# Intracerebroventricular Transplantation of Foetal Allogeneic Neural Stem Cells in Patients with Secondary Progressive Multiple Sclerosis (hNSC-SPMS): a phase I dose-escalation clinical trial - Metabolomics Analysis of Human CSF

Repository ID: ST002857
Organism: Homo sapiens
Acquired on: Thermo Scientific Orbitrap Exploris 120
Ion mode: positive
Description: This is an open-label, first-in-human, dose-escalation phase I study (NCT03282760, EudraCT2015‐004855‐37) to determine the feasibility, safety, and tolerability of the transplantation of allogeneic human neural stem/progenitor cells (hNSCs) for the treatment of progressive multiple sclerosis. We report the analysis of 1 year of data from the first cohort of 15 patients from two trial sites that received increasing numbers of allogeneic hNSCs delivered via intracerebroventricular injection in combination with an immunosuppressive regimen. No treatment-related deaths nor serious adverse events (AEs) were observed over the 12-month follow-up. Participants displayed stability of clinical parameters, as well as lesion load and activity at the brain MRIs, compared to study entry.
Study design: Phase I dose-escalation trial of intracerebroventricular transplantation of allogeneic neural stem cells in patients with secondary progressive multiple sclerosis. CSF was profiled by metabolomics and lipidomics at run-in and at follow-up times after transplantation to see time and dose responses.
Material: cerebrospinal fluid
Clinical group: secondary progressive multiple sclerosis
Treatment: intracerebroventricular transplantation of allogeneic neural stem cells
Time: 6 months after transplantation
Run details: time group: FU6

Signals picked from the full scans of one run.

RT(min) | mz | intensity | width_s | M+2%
2.47 | 651.1456 | 2.7e6 | 2 | 41
2.47 | 297.0825 | 2.5e6 | 3 | 16
2.47 | 355.0700 | 2.0e6 | 3 | -
2.47 | 685.1873 | 1.6e6 | 3 | 48
2.47 | 463.1308 | 1.1e6 | 3 | 28
2.47 | 707.1691 | 3.1e8 | 3 | 52
2.47 | 223.0637 | 4.4e6 | 3 | 13
2.47 | 730.2455 | 4.3e6 | 4 | 43
2.47 | 371.1013 | 3.8e6 | 3 | 22
2.47 | 429.0887 | 2.5e6 | 3 | 20
2.47 | 313.2350 | 2.2e6 | 1 | -
2.47 | 519.1391 | 1.1e6 | 3 | 24
2.47 | 723.1434 | 9.7e5 | 6 | 61
2.48 | 81.0448 | 7.1e6 | 1 | -
2.48 | 729.1512 | 3.0e6 | 4 | 40
2.48 | 775.1567 | 2.8e6 | 4 | 41
2.48 | 728.2294 | 2.2e6 | 1 | 39
2.51 | 113.0711 | 1.4e6 | 1 | -
2.51 | 124.0870 | 1.2e6 | 1 | -
2.52 | 74.0964 | 1.4e6 | 6 | -
2.52 | 425.2148 | 1.9e6 | 21 | 3
2.52 | 320.2561 | 4.1e6 | 1 | 2
2.52 | 399.2718 | 9.9e5 | 1 | -
2.53 | 90.9768 | 2.2e6 | 5 | -
2.53 | 355.2456 | 1.0e6 | 1 | -
2.54 | 144.9822 | 1.1e7 | 6 | 49
2.58 | 485.1126 | 4.7e8 | 2 | 30
2.58 | 445.1202 | 6.5e7 | 1 | 21
2.58 | 480.1576 | 2.3e7 | 2 | 20
2.58 | 489.1067 | 8.8e6 | 1 | 3
2.58 | 149.0449 | 3.4e6 | 1 | 8
2.58 | 224.0633 | 1.9e6 | 1 | -
2.58 | 470.0899 | 1.0e6 | 2 | 30
2.59 | 463.1309 | 5.1e7 | 2 | 20
2.59 | 371.1013 | 1.3e7 | 2 | 17
2.59 | 297.0825 | 1.1e7 | 2 | 14
2.59 | 223.0636 | 1.1e7 | 2 | 8
2.59 | 553.1004 | 7.4e6 | 1 | 19
2.59 | 167.0554 | 6.0e6 | 2 | 6
2.59 | 507.0947 | 2.4e6 | 1 | 23
2.59 | 298.0817 | 2.2e6 | 2 | 8
2.59 | 501.0867 | 2.2e6 | 2 | 28
2.59 | 190.0714 | 2.0e6 | 2 | 8
2.59 | 429.0889 | 1.7e6 | 1 | 22
2.59 | 299.0618 | 1.3e6 | 2 | -
2.59 | 449.1133 | 1.0e6 | 1 | -
2.59 | 327.2506 | 1.7e6 | 1 | -
2.61 | 637.1091 | 2.1e6 | 1 | 37
2.61 | 857.1862 | 3.9e6 | 2 | 66
2.62 | 144.9822 | 1.2e7 | 5 | -
2.62 | 146.9803 | 5.6e6 | 5 | -
2.62 | 74.0964 | 1.4e6 | 13 | -
2.63 | 635.1300 | 9.6e6 | 1 | 36
2.63 | 630.1746 | 2.3e6 | 1 | 34
2.64 | 228.2322 | 1.0e6 | 1 | -
2.65 | 659.2879 | 2.5e6 | 1 | 8
2.65 | 628.1952 | 1.4e6 | 2 | 34
2.65 | 654.3324 | 9.5e5 | 1 | 7
2.65 | 633.1507 | 3.7e6 | 2 | 31
2.66 | 595.1374 | 1.2e6 | 2 | 35
2.66 | 517.3714 | 1.0e6 | 2 | -
2.67 | 635.1299 | 1.7e7 | 1 | 40
2.67 | 630.1747 | 3.4e6 | 1 | 36
2.67 | 473.3451 | 1.6e6 | 2 | 5
2.68 | 553.2565 | 1.6e6 | 1 | 7
2.69 | 429.3188 | 1.9e6 | 2 | 3
2.69 | 385.2926 | 1.2e6 | 2 | 2
2.70 | 114.0735 | 1.3e6 | 1 | 4
2.70 | 315.0931 | 1.3e6 | 1 | 12
2.70 | 299.0618 | 9.4e5 | 1 | -
2.71 | 575.1266 | 2.6e6 | 1 | 25
2.72 | 376.3187 | 1.9e6 | 1 | -
2.72 | 429.3187 | 1.2e6 | 1 | -
2.72 | 425.1096 | 1.1e6 | 1 | 15
2.72 | 336.3262 | 1.1e6 | 1 | -
2.73 | 280.2635 | 8.8e6 | 1 | 2
2.73 | 385.2926 | 1.5e6 | 1 | -
2.74 | 341.2663 | 2.0e6 | 1 | 1
2.75 | 427.3031 | 2.3e6 | 1 | 3
2.76 | 376.3187 | 5.8e6 | 2 | 2
2.76 | 336.3262 | 2.9e6 | 2 | 3
2.77 | 297.2401 | 9.5e5 | 2 | -
2.78 | 857.1863 | 2.3e6 | 3 | 64
2.78 | 852.2305 | 1.0e6 | 2 | 64
2.79 | 850.2517 | 1.3e6 | 2 | 47
2.79 | 545.0796 | 2.8e6 | 1 | 25
2.79 | 352.3211 | 1.8e6 | 2 | 2
2.80 | 226.9515 | 1.8e7 | 2 | 1
2.80 | 362.9264 | 3.8e6 | 2 | 2
2.80 | 430.9139 | 3.0e6 | 2 | 3
2.80 | 294.9390 | 2.1e6 | 2 | 2
2.80 | 498.9014 | 1.3e6 | 12 | -
2.80 | 531.3871 | 1.3e6 | 3 | 7
2.81 | 463.1308 | 1.9e7 | 2 | 22
2.81 | 90.9768 | 8.3e6 | 2 | -
2.81 | 158.9641 | 4.2e6 | 2 | -
2.81 | 445.1201 | 2.0e6 | 2 | 20
2.82 | 487.3608 | 2.0e6 | 3 | 4
2.83 | 374.3030 | 6.7e6 | 4 | 3
2.84 | 331.2845 | 3.7e6 | 2 | 3
2.84 | 313.2738 | 2.6e6 | 1 | 2
2.84 | 773.0739 | 1.3e6 | 2 | 49
2.84 | 338.3418 | 4.8e7 | 2 | 3
2.85 | 850.2516 | 7.9e6 | 2 | 60
2.85 | 443.3345 | 2.5e6 | 3 | -
2.87 | 554.1764 | 1.3e8 | 3 | 30
2.87 | 371.1013 | 6.4e7 | 2 | 2
2.87 | 537.1498 | 1.5e7 | 2 | 24
2.87 | 582.2077 | 5.5e6 | 3 | -
2.87 | 355.0699 | 3.8e6 | 2 | 14
2.87 | 558.1700 | 3.5e6 | 2 | -
2.87 | 399.3082 | 3.3e6 | 3 | -
2.87 | 355.2819 | 1.7e6 | 3 | -
2.87 | 248.0589 | 9.3e5 | 2 | -
2.87 | 519.1391 | 4.3e7 | 2 | 25
2.87 | 627.1193 | 4.6e6 | 2 | 25
2.87 | 581.1136 | 2.4e6 | 2 | 29
2.87 | 584.2035 | 1.4e6 | 3 | -
2.88 | 149.0449 | 1.7e6 | 2 | -
2.88 | 559.1313 | 5.7e8 | 2 | 36
2.88 | 563.1252 | 1.7e7 | 2 | 6
2.88 | 373.0981 | 1.1e7 | 2 | 2
2.88 | 223.0635 | 4.6e6 | 2 | -
2.88 | 297.0824 | 2.2e6 | 2 | -
2.88 | 167.0554 | 1.9e6 | 2 | -
2.88 | 575.1058 | 1.9e6 | 2 | 27
2.88 | 190.0714 | 1.6e6 | 2 | -
2.88 | 503.1076 | 1.5e6 | 2 | -
2.88 | 583.2076 | 2.1e6 | 3 | -
2.89 | 540.1468 | 1.4e6 | 3 | -
2.89 | 545.0796 | 1.4e6 | 1 | 35
2.89 | 463.1307 | 1.0e6 | 2 | -
2.89 | 815.2145 | 9.4e5 | 2 | 53
2.90 | 855.2068 | 2.7e7 | 2 | 59
2.90 | 850.2515 | 9.0e6 | 2 | 61
2.90 | 374.3030 | 2.6e6 | 1 | -
2.92 | 81.0448 | 2.2e6 | 3 | -
2.92 | 331.2844 | 5.8e6 | 1 | 2
2.92 | 313.2738 | 3.4e6 | 1 | 2
2.92 | 353.2663 | 2.4e6 | 2 | 2
2.94 | 709.1487 | 1.4e7 | 1 | 47
2.94 | 560.1321 | 8.6e6 | 4 | -
2.94 | 554.1763 | 5.9e6 | 3 | 27
2.94 | 561.1291 | 5.2e6 | 4 | -
2.94 | 704.1934 | 4.0e6 | 1 | 41
2.95 | 485.1128 | 2.5e6 | 12 | 20
2.95 | 74.0964 | 1.4e6 | 9 | -
2.96 | 144.9822 | 6.6e6 | 19 | 48
2.96 | 90.9768 | 2.4e6 | 7 | -
2.96 | 425.2148 | 1.3e6 | 23 | -
2.96 | 376.3187 | 1.3e6 | 3 | 2
3.00 | 709.1487 | 8.2e6 | 2 | 45
3.00 | 704.1934 | 2.5e6 | 1 | 42
3.01 | 338.3418 | 7.2e6 | 3 | 2
3.01 | 256.2635 | 5.7e6 | 1 | 1
3.01 | 158.9641 | 1.2e6 | 9 | -
3.03 | 413.3239 | 1.1e6 | 2 | 3
3.04 | 282.2791 | 4.0e7 | 2 | 2
3.06 | 635.1296 | 5.7e6 | 1 | 36
3.06 | 630.1746 | 3.3e6 | 2 | 35
3.06 | 703.1174 | 3.2e6 | 1 | 36
3.06 | 595.1373 | 1.1e6 | 2 | 31
3.07 | 649.1456 | 2.4e6 | 1 | 35
3.07 | 644.1902 | 9.3e5 | 1 | 32
3.10 | 282.2792 | 4.7e6 | 2 | 2
3.12 | 499.1284 | 1.3e7 | 2 | 24
3.12 | 494.1731 | 4.6e6 | 2 | 21
3.12 | 445.1202 | 2.8e6 | 2 | 22
3.12 | 477.1465 | 9.3e5 | 2 | 20
3.12 | 376.3186 | 1.6e7 | 2 | 3
3.12 | 354.3368 | 4.8e6 | 2 | 3
3.12 | 408.3085 | 2.0e6 | 2 | 3
3.12 | 336.3262 | 1.7e6 | 2 | 3
3.12 | 226.1802 | 1.1e6 | 2 | -
3.12 | 228.1958 | 9.4e5 | 2 | -
3.14 | 455.3345 | 1.0e6 | 2 | 4
3.17 | 529.3715 | 1.4e6 | 2 | 5
3.18 | 485.3451 | 1.9e6 | 2 | 4
3.19 | 441.3188 | 1.7e6 | 2 | 3
3.23 | 619.0985 | 4.3e6 | 2 | 35
3.23 | 614.1432 | 1.1e6 | 2 | 32
3.26 | 359.3157 | 1.4e6 | 2 | 2
3.27 | 695.0967 | 2.4e6 | 2 | 43
3.27 | 690.1413 | 1.7e6 | 2 | 41
3.28 | 647.1663 | 4.1e6 | 3 | 36
3.28 | 642.2109 | 2.7e6 | 3 | 33
3.29 | 669.2416 | 1.1e6 | 2 | 35
3.31 | 611.1687 | 3.2e6 | 3 | -
3.31 | 355.0699 | 2.3e6 | 3 | -
3.31 | 702.1386 | 2.1e6 | 3 | -
3.31 | 656.1329 | 1.6e6 | 3 | -
3.31 | 619.0990 | 1.4e6 | 3 | 35
3.32 | 633.1503 | 3.9e8 | 3 | 44
3.33 | 223.0637 | 1.4e7 | 2 | 10
3.33 | 593.1581 | 1.3e7 | 2 | 34
3.33 | 371.1013 | 1.2e7 | 3 | -
3.33 | 445.1202 | 5.8e6 | 3 | 22
3.33 | 372.1002 | 2.6e6 | 2 | 16
3.33 | 373.0981 | 2.0e6 | 3 | -
3.33 | 224.0633 | 2.0e6 | 2 | 13
3.33 | 628.1955 | 9.1e7 | 3 | 37
3.33 | 656.2266 | 4.0e6 | 4 | 39
3.33 | 701.1381 | 3.5e6 | 3 | -
3.33 | 596.1548 | 1.8e6 | 2 | -
3.33 | 612.1689 | 1.6e6 | 3 | -
3.33 | 703.1354 | 1.3e6 | 3 | -
3.33 | 657.1297 | 1.1e6 | 3 | 12
3.33 | 577.1270 | 1.0e6 | 2 | -
3.33 | 655.1325 | 3.3e6 | 3 | -
3.33 | 649.1247 | 1.3e6 | 3 | -
3.36 | 144.9822 | 4.0e6 | 3 | -
3.36 | 74.0964 | 1.2e6 | 3 | -
3.37 | 785.1465 | 4.3e6 | 1 | 53
3.39 | 359.3157 | 1.2e6 | 2 | 2
3.40 | 783.1674 | 7.2e6 | 2 | 54
3.41 | 778.2122 | 2.1e6 | 1 | 50
3.42 | 85.0762 | 1.1e6 | 1 | -
3.46 | 675.4236 | 1.1e6 | 4 | 11
3.48 | 857.1862 | 3.9e6 | 6 | 62
3.48 | 762.1808 | 1.0e6 | 3 | 50
3.49 | 852.2309 | 1.7e6 | 4 | 57
3.49 | 778.2121 | 9.7e5 | 2 | 51
3.49 | 912.1978 | 9.6e5 | 3 | 67
3.50 | 783.1674 | 4.0e6 | 2 | 52
3.50 | 917.1532 | 1.0e6 | 3 | 63
3.56 | 785.1466 | 9.7e5 | 2 | 51
3.59 | 310.3105 | 4.1e6 | 2 | 2
3.60 | 721.1852 | 2.2e6 | 4 | -
3.60 | 716.2298 | 1.1e6 | 4 | 41
3.61 | 90.9768 | 2.3e6 | 18 | -
3.61 | 723.1646 | 1.7e6 | 2 | 44
3.61 | 158.9641 | 1.3e6 | 21 | -
3.62 | 362.9264 | 1.5e6 | 21 | -
3.65 | 709.1488 | 1.7e6 | 2 | 37
3.66 | 929.2259 | 5.5e6 | 6 | 74
3.66 | 924.2706 | 2.1e6 | 6 | 70
3.70 | 785.1480 | 3.3e6 | 2 | 51
3.70 | 336.3262 | 2.2e6 | 2 | 3
3.72 | 781.1879 | 1.8e8 | 4 | 60
3.72 | 573.1473 | 9.7e6 | 2 | 25
3.72 | 741.1960 | 8.9e6 | 4 | 50
3.72 | 803.1703 | 3.6e6 | 5 | -
3.72 | 519.1391 | 2.7e6 | 3 | 27
3.72 | 805.1688 | 2.1e6 | 5 | -
3.72 | 355.0700 | 9.6e5 | 4 | 15
3.73 | 776.2330 | 5.7e7 | 4 | 55
3.73 | 568.1920 | 3.2e6 | 2 | 28
3.73 | 802.2479 | 1.0e6 | 4 | -
3.74 | 804.1709 | 2.4e6 | 5 | -
3.75 | 709.1488 | 5.0e6 | 2 | 44
3.75 | 557.4026 | 9.7e5 | 2 | 7
3.76 | 785.1494 | 2.2e6 | 2 | 54
3.77 | 513.3765 | 1.2e6 | 2 | 6
3.77 | 804.2649 | 2.2e6 | 5 | -
3.78 | 425.2148 | 3.4e6 | 3 | 3
3.78 | 608.8773 | 1.1e6 | 2 | -
3.78 | 113.0711 | 1.0e6 | 1 | -
3.78 | 485.1128 | 1.8e6 | 3 | 19
3.78 | 74.0965 | 1.8e6 | 3 | -
3.78 | 540.8897 | 1.1e6 | 2 | -
3.78 | 469.3502 | 9.3e5 | 2 | -
3.79 | 90.9768 | 1.4e7 | 2 | -
3.79 | 430.9139 | 7.9e6 | 2 | 3
3.79 | 362.9265 | 6.9e6 | 2 | 2
3.79 | 158.9641 | 6.1e6 | 2 | -
3.79 | 633.1507 | 4.1e6 | 3 | 38
3.79 | 559.1317 | 4.0e6 | 3 | 27
3.79 | 702.8640 | 2.5e6 | 2 | 4
3.79 | 595.2226 | 1.9e6 | 2 | 22
3.79 | 770.8514 | 1.9e6 | 2 | -
3.79 | 838.8389 | 1.7e6 | 2 | -
3.79 | 543.1005 | 1.6e6 | 2 | 28
3.79 | 226.9515 | 2.5e7 | 2 | 1
3.79 | 498.9015 | 5.4e6 | 2 | 4
3.79 | 566.8889 | 4.1e6 | 2 | 4
3.79 | 294.9390 | 3.3e6 | 2 | -
3.79 | 634.8765 | 2.7e6 | 2 | 4
3.79 | 906.8262 | 1.0e6 | 1 | -
3.79 | 144.9822 | 5.0e7 | 1 | 50
3.79 | 797.1622 | 8.6e6 | 1 | 58
3.79 | 247.1666 | 5.3e6 | 1 | -
3.79 | 121.9663 | 2.1e6 | 1 | -
3.79 | 140.0683 | 1.4e6 | 1 | -
3.79 | 102.1279 | 1.3e6 | 3 | -
3.79 | 123.9645 | 1.2e6 | 1 | -
3.79 | 103.9556 | 1.1e6 | 1 | -
3.80 | 223.9884 | 2.2e6 | 7 | -
3.80 | 304.8944 | 1.8e6 | 1 | -
3.80 | 94.0453 | 7.6e6 | 1 | -
3.80 | 82.5371 | 2.9e6 | 1 | -
3.80 | 80.0495 | 1.5e6 | 1 | -
3.80 | 73.5318 | 1.3e6 | 2 | -
3.80 | 151.0353 | 9.5e5 | 2 | -
3.81 | 111.0203 | 7.0e7 | 3 | -
3.81 | 112.0181 | 2.7e7 | 2 | -
3.81 | 99.5124 | 1.5e7 | 3 | -
3.81 | 109.5218 | 1.1e7 | 2 | -
3.81 | 184.9855 | 1.1e7 | 2 | 40
3.81 | 90.5071 | 8.9e6 | 2 | -
3.81 | 131.5336 | 7.0e6 | 3 | -
3.81 | 111.5220 | 6.3e6 | 2 | -
3.81 | 89.0085 | 5.8e6 | 2 | -
3.81 | 100.5102 | 5.3e6 | 3 | -
3.81 | 139.9880 | 4.8e6 | 2 | 37
3.81 | 207.0175 | 4.5e6 | 2 | 31
3.81 | 181.9883 | 4.0e6 | 2 | -
3.81 | 111.5192 | 3.8e6 | 2 | -
3.81 | 113.0169 | 3.6e6 | 2 | -
3.81 | 91.5047 | 2.7e6 | 2 | -
3.81 | 112.5197 | 2.7e6 | 2 | -
3.81 | 132.5313 | 2.6e6 | 3 | -
3.81 | 165.9910 | 1.7e6 | 2 | -
3.81 | 140.9618 | 1.6e6 | 2 | -
3.81 | 112.5182 | 1.2e6 | 2 | -
3.81 | 100.0114 | 1.1e6 | 2 | -
3.81 | 140.9958 | 1.1e6 | 2 | -
3.81 | 112.9670 | 1.1e6 | 2 | -
3.81 | 184.0015 | 1.0e6 | 2 | -
3.81 | 115.9642 | 1.0e6 | 1 | -
3.81 | 289.8891 | 9.3e5 | 2 | -
3.81 | 286.8920 | 9.3e5 | 2 | -
3.81 | 102.0341 | 7.8e6 | 2 | -
3.81 | 98.0138 | 6.4e6 | 1 | -
3.81 | 68.9935 | 3.8e6 | 1 | -
3.81 | 81.5206 | 2.3e6 | 2 | -
3.81 | 153.9934 | 1.3e6 | 2 | -
3.81 | 167.0128 | 1.2e6 | 2 | -
3.81 | 125.9864 | 1.2e6 | 2 | -
3.82 | 90.5260 | 3.6e6 | 2 | -
3.82 | 77.9988 | 3.3e6 | 5 | -
3.82 | 119.0138 | 2.6e6 | 5 | -
3.82 | 139.9633 | 1.5e6 | 4 | -
3.82 | 182.9851 | 5.7e7 | 4 | -
3.82 | 141.9586 | 2.4e7 | 4 | -
3.82 | 110.5218 | 1.9e7 | 5 | -
3.82 | 205.0171 | 7.4e6 | 4 | -
3.82 | 114.0172 | 7.3e6 | 2 | -
3.82 | 90.0086 | 6.6e6 | 5 | -
3.82 | 159.9692 | 6.0e6 | 4 | 7
3.82 | 130.5334 | 5.7e6 | 4 | -
3.82 | 93.5040 | 5.6e6 | 2 | -
3.82 | 287.8889 | 5.4e6 | 4 | -
3.82 | 110.5206 | 5.0e6 | 5 | -
3.82 | 190.9793 | 4.4e6 | 2 | 55
3.82 | 102.5093 | 4.0e6 | 2 | -
3.82 | 328.9155 | 4.0e6 | 4 | -
3.82 | 115.0157 | 3.8e6 | 2 | -
3.82 | 180.9898 | 3.4e6 | 4 | -
3.82 | 171.9848 | 3.3e6 | 2 | 52
3.82 | 94.5025 | 3.0e6 | 2 | -
3.82 | 103.5078 | 2.8e6 | 2 | -
3.82 | 116.0151 | 2.5e6 | 2 | -
3.82 | 149.9528 | 2.3e6 | 2 | -
3.82 | 195.9935 | 1.8e6 | 5 | -
3.82 | 138.9954 | 1.8e6 | 4 | 10
3.82 | 104.5072 | 1.6e6 | 2 | -
3.82 | 194.9751 | 1.6e6 | 2 | -
3.82 | 336.9098 | 1.6e6 | 2 | -
3.82 | 183.9856 | 1.5e6 | 3 | -
3.82 | 151.9497 | 1.3e6 | 2 | 69
3.82 | 99.0108 | 1.1e6 | 4 | -
3.82 | 175.9805 | 1.0e6 | 2 | -
3.82 | 155.9907 | 9.6e5 | 4 | -
3.82 | 295.8831 | 9.5e5 | 2 | -
3.83 | 110.0202 | 2.2e8 | 5 | -
3.83 | 154.9902 | 4.6e7 | 5 | 3
3.83 | 113.9638 | 2.7e7 | 5 | -
3.83 | 109.0226 | 1.4e7 | 5 | -
3.83 | 163.9906 | 4.4e6 | 4 | -
3.83 | 152.9949 | 2.7e6 | 5 | -
3.83 | 130.5218 | 2.3e6 | 4 | -
3.83 | 305.8995 | 1.2e6 | 4 | -
3.83 | 99.0139 | 8.0e6 | 5 | -
3.83 | 97.5146 | 6.5e6 | 5 | -
3.83 | 118.5278 | 6.5e6 | 5 | -
3.83 | 110.5189 | 3.7e6 | 5 | -
3.83 | 68.9935 | 3.5e6 | 2 | -
3.83 | 90.0072 | 1.9e6 | 4 | -
3.83 | 95.5018 | 1.9e6 | 2 | -
3.83 | 98.5122 | 1.2e8 | 5 | -
3.83 | 89.5069 | 1.1e8 | 5 | -
3.83 | 88.5092 | 6.3e6 | 5 | -
3.83 | 167.9985 | 2.2e6 | 5 | -
3.83 | 87.0041 | 9.7e5 | 4 | -
3.84 | 99.0125 | 2.7e6 | 5 | -
3.84 | 116.5243 | 1.9e6 | 5 | -
3.84 | 90.0054 | 9.3e5 | 5 | -
3.85 | 99.5126 | 6.2e6 | 1 | -
3.85 | 90.5071 | 2.9e6 | 2 | -
3.85 | 112.5278 | 1.9e6 | 5 | -
3.85 | 131.9743 | 3.4e6 | 6 | -
3.85 | 126.9721 | 1.5e6 | 6 | -
3.86 | 111.9685 | 1.6e6 | 5 | -
3.87 | 90.5070 | 2.9e6 | 2 | -
3.90 | 172.9563 | 1.3e6 | 4 | -
3.91 | 99.5125 | 3.5e6 | 2 | -
